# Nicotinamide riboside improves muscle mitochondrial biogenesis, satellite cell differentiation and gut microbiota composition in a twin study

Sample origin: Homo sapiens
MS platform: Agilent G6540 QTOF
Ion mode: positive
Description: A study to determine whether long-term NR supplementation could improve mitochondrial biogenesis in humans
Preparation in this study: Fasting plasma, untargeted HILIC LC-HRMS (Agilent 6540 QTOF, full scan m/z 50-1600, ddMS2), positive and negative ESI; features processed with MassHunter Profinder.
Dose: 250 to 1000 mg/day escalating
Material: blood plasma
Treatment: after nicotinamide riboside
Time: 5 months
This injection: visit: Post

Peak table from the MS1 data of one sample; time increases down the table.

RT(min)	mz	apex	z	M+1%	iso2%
7.29	84.081	1.7e3	-	-	-
7.29	129.102	1.3e3	-	-	-
7.29	347.140	1.2e3	-	-	-
7.29	169.095	1.1e3	-	-	-
7.29	349.138	5.3e2	-	-	-
7.29	316.324	4.4e2	-	-	-
7.29	103.050	4.1e2	-	-	-
7.30	437.343	6.5e2	-	-	-
7.30	251.188	4.0e2	-	-	-
7.30	247.036	3.9e2	-	-	-
7.31	214.253	4.6e2	-	-	-
7.32	409.371	4.4e2	-	-	-
7.34	70.065	1.2e3	-	-	-
7.34	239.147	3.8e2	-	-	-
7.36	115.086	1.9e3	-	-	-
7.36	172.956	7.0e2	-	-	-
7.36	137.071	4.0e2	-	-	-
7.37	193.142	8.0e2	-	-	-
7.37	225.132	6.2e2	-	-	-
7.38	168.122	7.5e2	-	-	-
7.38	279.158	5.4e2	-	-	-
7.39	182.986	2.2e3	-	-	-
7.39	141.959	1.3e3	-	-	-
7.40	468.389	1.0e3	-	-	-
7.40	125.985	7.2e2	-	-	-
7.40	340.351	4.4e2	-	-	-
7.40	571.461	4.1e2	-	-	-
7.40	157.061	3.9e2	-	-	-
7.41	439.382	5.0e2	-	-	-
7.41	165.112	4.7e2	-	-	-
7.41	675.685	4.3e2	-	-	-
7.41	157.134	3.7e2	-	-	-
7.42	600.467	6.1e2	-	-	-
7.42	272.232	5.6e2	-	-	-
7.42	112.039	4.8e2	-	-	-
7.43	139.123	9.2e2	-	-	-
7.43	336.324	6.5e2	-	-	-
7.43	513.416	4.2e2	-	-	-
7.46	384.401	4.9e2	-	-	-
7.46	111.055	4.4e2	-	-	-
7.47	276.119	1.0e3	-	-	-
7.47	237.231	6.7e2	-	-	-
7.47	377.326	6.6e2	-	-	-
7.47	203.064	4.8e2	-	-	-
7.48	395.357	6.3e2	-	-	-
7.48	346.009	5.6e2	-	-	-
7.49	358.092	4.8e2	-	-	-
7.50	208.135	6.1e2	-	-	-
7.50	312.324	4.4e2	-	-	-
7.51	145.076	7.2e2	-	-	-
7.51	90.935	4.7e2	-	-	-
7.51	157.169	4.3e2	-	-	-
7.52	469.393	4.1e2	-	-	-
7.53	311.313	5.4e2	-	-	-
7.53	707.490	4.6e2	-	-	-
7.54	225.129	6.4e2	-	-	-
7.54	237.235	4.8e2	-	-	-
7.54	368.999	4.2e2	-	-	-
7.55	226.178	5.4e2	-	-	-
7.55	181.987	4.7e2	-	-	-
7.55	103.050	3.9e2	-	-	-
7.56	355.012	1.1e3	-	-	-
7.56	239.149	4.9e2	-	-	-
7.56	497.425	4.3e2	-	-	-
7.57	425.366	4.3e2	-	-	-
7.58	229.199	5.8e2	-	-	-
7.58	378.323	4.4e2	-	-	-
7.59	223.989	8.7e2	-	-	-
7.59	266.223	5.2e2	-	-	-
7.59	316.321	4.8e2	-	-	-
7.59	195.185	4.1e2	-	-	-
7.61	239.016	1.1e3	-	-	-
7.61	212.144	5.7e2	-	-	-
7.61	197.991	5.3e2	-	-	-
7.61	307.003	4.9e2	-	-	-
7.62	112.006	6.0e2	-	-	-
7.62	137.071	4.1e2	-	-	-
7.63	208.132	5.9e2	-	-	-
7.63	111.010	5.1e2	-	-	-
7.63	265.016	4.3e2	-	-	-
7.63	469.389	4.3e2	-	-	-
7.65	300.201	5.9e2	-	-	-
7.65	243.287	5.2e2	-	-	-
7.65	199.133	4.2e2	-	-	-
7.66	664.452	5.4e2	-	-	-
7.66	251.181	4.6e2	-	-	-
7.66	679.512	3.8e2	-	-	-
7.67	408.367	9.7e2	-	-	-
7.67	276.194	7.5e2	-	-	-
7.67	325.202	5.2e2	-	-	-
7.67	272.233	4.4e2	-	-	-
7.67	453.399	3.8e2	-	-	-
7.68	340.355	4.3e2	-	-	-
7.69	371.000	1.1e3	-	-	-
7.69	114.055	3.7e2	-	-	-
7.70	584.474	5.4e2	-	-	-
7.70	139.050	4.6e2	-	-	-
7.70	156.112	3.8e2	-	-	-
7.71	279.161	4.3e2	-	-	-
7.71	210.160	4.2e2	-	-	-
7.72	149.023	9.6e2	-	-	-
7.72	244.192	8.3e2	-	-	-
7.72	439.383	7.4e2	-	-	-
7.72	483.409	6.6e2	-	-	-
7.73	156.077	6.7e2	-	-	-
7.73	225.132	6.3e2	-	-	-
7.73	428.334	5.4e2	-	-	-
7.74	143.117	6.1e2	-	-	-
7.74	142.097	5.3e2	-	-	-
7.74	243.207	4.4e2	-	-	-
7.74	393.290	3.8e2	-	-	-
7.75	226.181	5.9e2	-	-	-
7.76	141.958	8.5e2	-	-	-
7.77	227.175	8.3e2	-	-	-
7.78	64.016	1.1e3	-	-	-
7.78	322.286	6.1e2	-	-	-
7.78	195.184	5.2e2	-	-	-
7.78	174.956	4.2e2	-	-	-
7.79	136.112	8.8e2	-	-	-
7.80	413.266	4.2e2	-	-	-
7.81	276.196	8.0e2	-	-	-
7.81	139.123	7.9e2	-	-	-
7.81	226.159	7.4e2	-	-	-
7.81	199.139	5.3e2	-	-	-
7.81	336.317	5.3e2	-	-	-
7.81	378.323	4.1e2	-	-	-
7.82	211.169	4.4e2	-	-	-
7.82	142.096	3.8e2	-	-	-
7.83	382.377	8.9e2	-	-	-
7.83	266.222	6.9e2	-	-	-
7.83	227.171	6.3e2	-	-	-
7.84	435.321	9.5e2	-	-	-
7.84	244.191	9.1e2	-	-	-
7.84	172.956	7.4e2	-	-	-
7.84	137.071	5.5e2	-	-	-
7.85	382.379	1.0e3	-	-	-
7.85	312.363	5.4e2	-	-	-
7.85	437.347	4.7e2	-	-	-
7.85	157.172	4.0e2	-	-	-
7.86	114.054	4.6e2	-	-	-
7.86	162.127	4.1e2	-	-	-
7.86	198.160	3.8e2	-	-	-
7.87	308.294	6.6e2	-	-	-
7.87	428.335	5.9e2	-	-	-
7.87	340.350	5.2e2	-	-	-
7.88	614.484	7.0e2	-	-	-
7.88	203.064	4.5e2	-	-	-
7.89	565.566	5.8e2	-	-	-
7.90	241.031	1.7e3	-	-	-
7.92	181.169	4.4e2	-	-	-
7.93	336.324	7.2e2	-	-	-
7.93	262.888	5.7e2	-	-	-
7.93	214.252	4.7e2	-	-	-
7.94	382.881	1.7e3	-	-	-
7.94	142.939	1.2e3	-	-	-
7.94	664.457	7.3e2	-	-	-
7.94	470.880	6.1e2	-	-	-
7.94	195.184	6.0e2	-	-	-
7.94	226.180	5.6e2	-	-	-
7.94	377.325	5.0e2	-	-	-
7.94	658.510	3.9e2	-	-	-
7.95	263.088	2.2e3	-	-	-
7.95	105.954	1.5e3	-	-	-
7.95	122.054	1.4e3	-	-	-
7.95	366.910	1.2e3	-	-	-
7.95	284.295	1.0e3	-	-	-
7.95	308.914	8.1e2	-	-	-
7.95	276.196	7.5e2	-	-	-
7.95	675.676	6.9e2	-	-	-
7.95	199.132	6.7e2	-	-	-
7.95	202.997	6.6e2	-	-	-
7.95	147.076	4.8e2	-	-	-
7.95	165.111	4.7e2	-	-	-
7.95	146.081	3.9e2	-	-	-
7.96	347.019	4.8e2	-	-	-
7.96	395.352	4.7e2	-	-	-
7.96	276.963	3.8e2	-	-	-
7.97	139.123	1.0e3	-	-	-
7.97	225.135	4.5e2	-	-	-
7.98	198.128	1.9e3	-	-	-
7.98	291.897	4.2e2	-	-	-
7.98	600.463	3.8e2	-	-	-
7.99	227.172	6.8e2	-	-	-
7.99	428.339	5.4e2	-	-	-
7.99	369.384	4.1e2	-	-	-
8.01	111.055	5.8e2	-	-	-
8.01	279.158	5.5e2	-	-	-
8.01	385.349	3.8e2	-	-	-
8.02	237.233	7.5e2	-	-	-
8.02	708.510	7.4e2	-	-	-
8.02	90.935	4.6e2	-	-	-
8.02	112.040	4.1e2	-	-	-
8.03	266.223	4.3e2	-	-	-
8.03	59.060	4.1e2	-	-	-
8.04	182.985	1.1e3	-	-	-
8.04	222.113	1.1e3	-	-	-
8.04	199.129	7.0e2	-	-	-
8.04	229.197	5.4e2	-	-	-
8.04	211.086	4.9e2	-	-	-
8.05	276.198	6.4e2	-	-	-
